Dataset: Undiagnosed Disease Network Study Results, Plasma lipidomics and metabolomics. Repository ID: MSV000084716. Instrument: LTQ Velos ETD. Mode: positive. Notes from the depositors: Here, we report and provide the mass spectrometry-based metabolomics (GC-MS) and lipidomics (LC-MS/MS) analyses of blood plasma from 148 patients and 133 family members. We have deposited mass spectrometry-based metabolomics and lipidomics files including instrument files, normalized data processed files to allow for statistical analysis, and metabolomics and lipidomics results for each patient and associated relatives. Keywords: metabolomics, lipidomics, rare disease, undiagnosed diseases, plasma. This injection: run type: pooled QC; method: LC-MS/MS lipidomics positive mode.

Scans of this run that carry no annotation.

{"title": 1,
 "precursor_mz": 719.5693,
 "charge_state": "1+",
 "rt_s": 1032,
 "mz": [184.019, 595.549, 701.621],
 "intensity": [1000, 133, 161]}

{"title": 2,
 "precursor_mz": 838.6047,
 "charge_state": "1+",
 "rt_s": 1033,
 "mz": [183.972, 476.414, 478.291, 500.389, 502.415, 524.617, 525.283, 558.300, 584.334, 627.636, 653.600, 655.613, 719.596, 744.675, 753.673, 761.658, 775.607, 778.570, 779.626, 780.639, 782.622, 791.675, 794.624, 803.560, 804.612, 806.698, 808.753, 820.166, 820.878, 823.256],
 "intensity": [45, 46, 91, 179, 60, 51, 46, 42, 81, 46, 650, 65, 43, 55, 91, 64, 180, 1000, 365, 950, 45, 45, 84, 52, 109, 132, 47, 52, 172, 44]}

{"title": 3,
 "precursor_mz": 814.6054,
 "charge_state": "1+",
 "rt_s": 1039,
 "mz": [96.876, 124.999, 147.172, 184.073, 223.892, 502.329, 503.329, 504.341, 524.309, 534.834, 732.304, 796.576, 809.793],
 "intensity": [54, 74, 41, 1000, 48, 318, 123, 60, 108, 45, 48, 50, 45]}

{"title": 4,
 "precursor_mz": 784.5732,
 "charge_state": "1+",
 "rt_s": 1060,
 "mz": [183.966, 184.931, 185.960, 725.432],
 "intensity": [1000, 251, 91, 146]}

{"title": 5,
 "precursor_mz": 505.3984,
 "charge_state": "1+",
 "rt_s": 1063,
 "mz": [121.120, 137.094, 163.136, 164.999, 206.981, 243.118, 249.271, 266.145, 319.233, 375.241, 400.097, 429.349, 445.288, 447.348, 449.396, 469.217, 470.372, 471.307, 483.145, 487.420, 488.332, 496.998, 497.972],
 "intensity": [48, 42, 41, 55, 65, 47, 87, 72, 40, 44, 42, 58, 205, 154, 44, 56, 46, 52, 44, 442, 150, 1000, 50]}

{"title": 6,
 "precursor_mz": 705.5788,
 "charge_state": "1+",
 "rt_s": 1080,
 "mz": [184.013, 184.993, 186.028],
 "intensity": [1000, 203, 106]}

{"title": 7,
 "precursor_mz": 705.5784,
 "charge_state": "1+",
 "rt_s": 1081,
 "mz": [184.073, 185.077, 186.078],
 "intensity": [1000, 259, 105]}

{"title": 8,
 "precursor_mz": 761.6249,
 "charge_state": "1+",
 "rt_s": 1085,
 "mz": [183.980, 185.018, 279.336, 463.015, 478.343, 479.423, 502.480, 503.208, 504.776, 519.386, 520.456, 522.461, 523.370, 524.307, 526.310, 578.587, 579.523, 599.450, 600.594, 604.585, 610.597, 621.241, 621.893, 634.138, 637.537, 701.570, 702.596, 703.587, 719.565, 732.584, 743.595, 744.615, 761.618],
 "intensity": [1000, 48, 49, 219, 120, 62, 179, 47, 43, 58, 98, 51, 169, 54, 123, 166, 47, 213, 60, 54, 44, 120, 78, 294, 239, 582, 775, 903, 80, 119, 985, 124, 364]}

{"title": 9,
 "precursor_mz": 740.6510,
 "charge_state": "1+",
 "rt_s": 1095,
 "mz": [183.978, 184.928, 721.624],
 "intensity": [1000, 180, 125]}

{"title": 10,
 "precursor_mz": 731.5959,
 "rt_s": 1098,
 "mz": [184.043, 185.072, 186.023, 682.275, 713.677],
 "intensity": [1000, 176, 60, 106, 72]}

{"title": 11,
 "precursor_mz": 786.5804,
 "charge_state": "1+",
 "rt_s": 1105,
 "mz": [125.000, 184.073, 185.077, 186.078, 187.081],
 "intensity": [49, 1000, 421, 428, 101]}

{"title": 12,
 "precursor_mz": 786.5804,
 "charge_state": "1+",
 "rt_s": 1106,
 "mz": [184.039, 185.020, 186.031, 187.028, 645.556, 743.542],
 "intensity": [1000, 478, 490, 115, 130, 174]}

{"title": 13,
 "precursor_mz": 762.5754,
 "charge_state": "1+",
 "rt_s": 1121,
 "mz": [125.000, 184.073, 185.077, 186.078, 187.081],
 "intensity": [41, 1000, 398, 365, 75]}

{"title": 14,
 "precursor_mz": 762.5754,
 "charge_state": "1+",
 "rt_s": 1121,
 "mz": [183.997, 185.000, 185.998, 186.974],
 "intensity": [1000, 519, 439, 104]}

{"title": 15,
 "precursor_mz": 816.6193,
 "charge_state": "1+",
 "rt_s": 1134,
 "mz": [184.049, 502.452, 503.387, 504.341, 505.437, 506.375, 526.445, 527.401, 550.402, 602.552, 664.238, 674.861, 675.525, 757.483, 758.593, 799.741],
 "intensity": [1000, 108, 112, 302, 273, 92, 137, 61, 152, 49, 86, 514, 381, 106, 636, 77]}

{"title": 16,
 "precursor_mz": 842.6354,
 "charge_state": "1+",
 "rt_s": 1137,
 "mz": [146.981, 184.073, 637.521, 659.500, 783.489],
 "intensity": [185, 1000, 108, 709, 106]}

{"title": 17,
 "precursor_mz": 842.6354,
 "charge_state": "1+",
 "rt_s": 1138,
 "mz": [183.988, 659.540, 783.531, 784.648],
 "intensity": [58, 159, 1000, 904]}

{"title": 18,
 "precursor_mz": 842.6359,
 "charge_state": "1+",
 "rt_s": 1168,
 "mz": [184.073, 458.381, 782.671, 783.604, 784.677, 824.498],
 "intensity": [187, 78, 53, 621, 1000, 70]}

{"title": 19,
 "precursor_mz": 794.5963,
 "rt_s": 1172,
 "mz": [183.992, 185.010, 185.991, 527.324, 528.324, 611.510, 735.519],
 "intensity": [1000, 207, 79, 49, 42, 95, 430]}

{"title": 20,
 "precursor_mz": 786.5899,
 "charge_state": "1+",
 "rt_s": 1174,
 "mz": [184.047, 185.008, 186.017, 786.590],
 "intensity": [1000, 273, 106, 40]}

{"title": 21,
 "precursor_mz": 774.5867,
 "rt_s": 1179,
 "mz": [184.036, 184.997, 185.998, 385.345, 390.284, 756.617],
 "intensity": [1000, 317, 114, 53, 171, 50]}

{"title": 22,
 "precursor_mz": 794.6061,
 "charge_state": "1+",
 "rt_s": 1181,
 "mz": [184.042, 611.577, 735.554, 736.537],
 "intensity": [1000, 200, 826, 46]}

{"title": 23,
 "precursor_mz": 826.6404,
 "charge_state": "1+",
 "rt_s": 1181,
 "mz": [184.032, 198.001, 464.362, 520.459, 538.454, 544.355, 559.667, 572.623, 586.402, 589.427, 643.529, 689.383, 765.813, 766.951, 767.657, 768.578, 769.453, 773.783, 784.596, 791.890, 794.687, 808.732, 809.458, 815.633],
 "intensity": [410, 45, 73, 55, 50, 44, 48, 58, 48, 53, 73, 87, 94, 259, 1000, 911, 70, 42, 64, 46, 55, 131, 62, 41]}

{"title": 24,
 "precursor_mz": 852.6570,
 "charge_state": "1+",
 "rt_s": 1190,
 "mz": [184.093, 279.251, 300.091, 302.106, 339.945, 478.381, 489.575, 536.285, 627.630, 669.665, 734.628, 735.716, 762.440, 767.808, 780.773, 792.529, 793.625, 794.769, 806.797, 816.863, 820.773, 833.155, 834.817, 835.720],
 "intensity": [103, 53, 44, 106, 51, 195, 69, 70, 199, 196, 87, 456, 45, 73, 55, 248, 1000, 467, 48, 41, 56, 71, 155, 209]}

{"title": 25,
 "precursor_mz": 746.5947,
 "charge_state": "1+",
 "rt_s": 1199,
 "mz": [184.042, 185.006, 703.560],
 "intensity": [1000, 196, 102]}

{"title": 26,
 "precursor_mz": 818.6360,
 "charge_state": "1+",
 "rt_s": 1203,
 "mz": [183.977, 758.681, 759.559, 760.562],
 "intensity": [273, 46, 294, 1000]}

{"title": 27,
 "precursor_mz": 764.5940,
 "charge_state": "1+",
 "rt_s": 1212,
 "mz": [184.017, 185.015, 186.026, 186.991],
 "intensity": [1000, 534, 477, 110]}

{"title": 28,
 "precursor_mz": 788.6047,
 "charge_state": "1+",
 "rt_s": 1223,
 "mz": [184.045, 185.008, 186.029],
 "intensity": [1000, 276, 107]}

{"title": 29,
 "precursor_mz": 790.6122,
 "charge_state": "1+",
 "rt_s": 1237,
 "mz": [184.073, 185.077, 186.078, 187.081],
 "intensity": [1000, 417, 440, 100]}

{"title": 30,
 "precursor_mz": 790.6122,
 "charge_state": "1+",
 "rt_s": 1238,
 "mz": [184.012, 185.037, 186.054, 187.048],
 "intensity": [1000, 507, 489, 128]}

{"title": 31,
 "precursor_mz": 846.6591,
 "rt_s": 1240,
 "mz": [183.985, 787.637, 788.656, 808.649, 809.654],
 "intensity": [1000, 266, 433, 932, 230]}

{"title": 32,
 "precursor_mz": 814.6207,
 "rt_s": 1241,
 "mz": [184.020, 185.019, 186.019, 502.397],
 "intensity": [1000, 276, 112, 54]}

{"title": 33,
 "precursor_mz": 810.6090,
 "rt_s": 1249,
 "mz": [183.994, 184.975, 626.610, 627.559, 630.688, 750.558, 751.539, 792.680],
 "intensity": [1000, 81, 44, 54, 84, 257, 331, 118]}

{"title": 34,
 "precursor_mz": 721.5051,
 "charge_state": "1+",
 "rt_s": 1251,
 "mz": [184.074, 185.077, 186.078],
 "intensity": [1000, 227, 151]}

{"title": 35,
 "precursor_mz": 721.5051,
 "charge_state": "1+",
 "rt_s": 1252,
 "mz": [184.028, 184.996, 186.051, 479.427, 480.358, 575.644, 596.672, 597.627],
 "intensity": [1000, 291, 118, 43, 48, 59, 44, 135]}

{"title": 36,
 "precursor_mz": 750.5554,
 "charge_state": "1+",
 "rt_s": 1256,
 "mz": [184.044, 185.009, 361.296, 364.324, 387.356, 390.325, 392.432, 609.682, 625.591, 626.609, 663.577, 706.605, 707.610, 732.701],
 "intensity": [1000, 227, 82, 121, 61, 439, 117, 76, 765, 575, 48, 65, 156, 100]}

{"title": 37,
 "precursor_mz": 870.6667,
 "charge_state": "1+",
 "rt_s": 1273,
 "mz": [811.622, 812.692],
 "intensity": [126, 1000]}

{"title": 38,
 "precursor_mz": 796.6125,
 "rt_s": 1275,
 "mz": [183.966, 184.948, 185.976, 527.311, 528.338, 737.505],
 "intensity": [1000, 213, 75, 69, 46, 143]}

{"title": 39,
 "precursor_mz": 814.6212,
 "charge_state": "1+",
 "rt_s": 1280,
 "mz": [184.044, 185.032, 186.053, 771.579],
 "intensity": [1000, 291, 96, 124]}

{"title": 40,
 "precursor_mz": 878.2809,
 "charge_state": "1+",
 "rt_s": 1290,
 "mz": [237.021, 607.191, 818.565, 819.564, 829.183],
 "intensity": [221, 70, 153, 75, 1000]}
